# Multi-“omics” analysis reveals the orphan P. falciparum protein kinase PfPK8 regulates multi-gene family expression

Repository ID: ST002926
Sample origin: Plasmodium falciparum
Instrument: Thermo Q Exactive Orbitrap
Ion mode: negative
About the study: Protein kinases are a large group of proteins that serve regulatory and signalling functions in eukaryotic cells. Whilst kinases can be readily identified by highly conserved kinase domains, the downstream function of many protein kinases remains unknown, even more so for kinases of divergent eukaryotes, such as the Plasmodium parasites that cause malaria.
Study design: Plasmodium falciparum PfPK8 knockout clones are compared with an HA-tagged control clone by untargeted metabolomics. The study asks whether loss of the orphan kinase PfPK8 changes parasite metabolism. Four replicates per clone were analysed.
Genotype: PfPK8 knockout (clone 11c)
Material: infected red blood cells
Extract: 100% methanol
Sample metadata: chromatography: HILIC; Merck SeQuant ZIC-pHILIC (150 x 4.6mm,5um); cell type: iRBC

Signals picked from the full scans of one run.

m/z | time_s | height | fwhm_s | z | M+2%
231.099 | 804 | 1.5e6 | 14 | 1 | 2
514.326 | 804 | 6.4e5 | 57 | - | -
245.078 | 810 | 5.0e5 | 14 | 1 | -
653.140 | 813 | 6.6e5 | 13 | 1 | 11
346.056 | 814 | 1.4e7 | 14 | 1 | 2
693.119 | 814 | 9.8e5 | 10 | 1 | 6
368.038 | 814 | 8.3e5 | 14 | - | -
383.114 | 817 | 2.0e6 | 15 | 1 | 5
275.089 | 820 | 1.8e6 | 12 | 1 | 2
195.051 | 824 | 8.1e6 | 14 | 1 | 2
246.062 | 824 | 2.4e6 | 16 | 1 | -
244.167 | 825 | 9.1e5 | 15 | 1 | -
231.062 | 831 | 1.1e6 | 12 | 1 | 3
181.072 | 831 | 9.7e5 | 14 | 1 | -
249.055 | 832 | 1.1e6 | 12 | 1 | 4
261.073 | 835 | 9.2e6 | 12 | 1 | 2
809.155 | 835 | 5.1e5 | 10 | 1 | -
993.657 | 836 | 5.5e5 | 9 | 1 | -
301.053 | 838 | 1.4e6 | 16 | - | -
150.023 | 840 | 1.4e6 | 12 | 2 | -
306.124 | 841 | 5.4e5 | 3 | - | -
662.102 | 842 | 2.8e7 | 14 | 1 | 6
540.053 | 842 | 6.0e6 | 14 | 1 | 4
969.186 | 843 | 2.7e6 | 14 | 1 | 14
306.113 | 845 | 1.6e6 | 6 | 1 | -
152.535 | 845 | 3.3e6 | 13 | 2 | -
488.236 | 845 | 6.9e5 | 13 | 1 | -
306.076 | 846 | 9.8e7 | 15 | 1 | 4
613.160 | 847 | 4.4e6 | 12 | 1 | 15
272.089 | 847 | 1.9e6 | 14 | 1 | -
306.028 | 849 | 5.9e5 | 8 | - | -
89.024 | 852 | 8.5e5 | 10 | - | -
471.105 | 854 | 3.1e6 | 13 | 1 | 4
412.032 | 854 | 1.3e6 | 11 | 1 | 3
778.189 | 854 | 6.4e5 | 11 | 1 | 16
382.101 | 855 | 1.1e6 | 10 | 1 | 4
328.059 | 855 | 7.0e5 | 22 | 1 | 8
89.024 | 856 | 9.1e5 | 8 | - | -
215.033 | 856 | 8.4e5 | 11 | 1 | 33
651.168 | 856 | 6.5e5 | 7 | 1 | 4
291.049 | 856 | 5.6e5 | 7 | 1 | -
101.024 | 856 | 5.4e5 | 15 | 1 | -
165.019 | 859 | 1.3e6 | 121 | - | -
326.109 | 860 | 2.0e6 | 21 | 1 | 3
130.051 | 860 | 1.6e6 | 13 | 1 | -
618.158 | 860 | 9.0e5 | 10 | 1 | 5
318.096 | 863 | 6.4e5 | 13 | 1 | -
168.028 | 863 | 5.4e5 | 21 | - | -
118.051 | 864 | 1.6e6 | 13 | 1 | -
146.036 | 864 | 1.3e6 | 6 | - | -
203.067 | 864 | 8.6e5 | 12 | 1 | -
824.551 | 864 | 6.4e5 | 16 | - | -
232.046 | 864 | 4.7e5 | 12 | 1 | -
146.056 | 865 | 1.2e6 | 8 | - | -
598.382 | 865 | 9.8e5 | 17 | - | -
403.149 | 865 | 8.1e5 | 11 | 1 | -
117.019 | 866 | 5.6e5 | 18 | - | -
146.046 | 868 | 1.1e8 | 13 | 1 | 1
293.099 | 868 | 9.7e5 | 11 | 1 | -
128.035 | 868 | 5.5e6 | 15 | 1 | 1
315.082 | 868 | 2.8e6 | 14 | 1 | 3
102.056 | 868 | 1.7e6 | 10 | 1 | -
423.030 | 868 | 4.7e5 | 13 | 1 | -
146.066 | 869 | 5.9e5 | 12 | - | -
146.030 | 870 | 1.4e6 | 10 | 1 | -
304.115 | 870 | 1.3e6 | 10 | - | -
247.094 | 871 | 6.3e6 | 11 | 1 | 2
146.034 | 871 | 2.2e6 | 11 | 1 | -
146.058 | 873 | 9.4e5 | 5 | - | -
300.120 | 873 | 4.8e5 | 14 | - | -
306.050 | 877 | 7.2e5 | 11 | 1 | -
301.066 | 877 | 5.7e5 | 8 | 1 | -
132.019 | 878 | 9.0e5 | 4 | - | -
179.056 | 880 | 1.9e6 | 18 | 1 | -
312.094 | 880 | 1.2e6 | 11 | 1 | -
96.969 | 880 | 9.9e5 | 6 | - | -
417.163 | 880 | 5.7e5 | 11 | 1 | -
161.046 | 880 | 5.7e5 | 17 | 1 | -
351.070 | 880 | 5.1e5 | 8 | 1 | -
171.006 | 881 | 6.4e6 | 10 | 1 | 1
287.050 | 881 | 1.0e6 | 7 | 1 | -
584.367 | 881 | 7.8e5 | 10 | 1 | 7
304.044 | 882 | 1.7e6 | 7 | 1 | -
132.041 | 882 | 1.2e6 | 14 | 1 | 48
113.024 | 882 | 6.5e5 | 19 | 1 | -
101.024 | 882 | 5.9e5 | 18 | 1 | -
132.030 | 884 | 6.7e7 | 15 | 1 | 1
89.024 | 884 | 8.8e5 | 14 | 1 | -
88.040 | 884 | 8.8e5 | 12 | 1 | -
115.004 | 884 | 6.9e5 | 14 | - | -
448.134 | 884 | 4.6e5 | 8 | 1 | -
631.200 | 885 | 4.7e5 | 7 | 1 | -
315.096 | 885 | 1.8e6 | 11 | 1 | 1
132.020 | 885 | 1.2e6 | 7 | 1 | -
132.044 | 885 | 9.1e5 | 11 | - | -
132.039 | 886 | 8.7e5 | 7 | - | -
606.074 | 887 | 2.1e6 | 15 | - | -
302.534 | 887 | 5.0e5 | 11 | - | -
117.019 | 889 | 5.2e6 | 12 | 1 | 1
200.069 | 889 | 5.0e5 | 12 | - | -
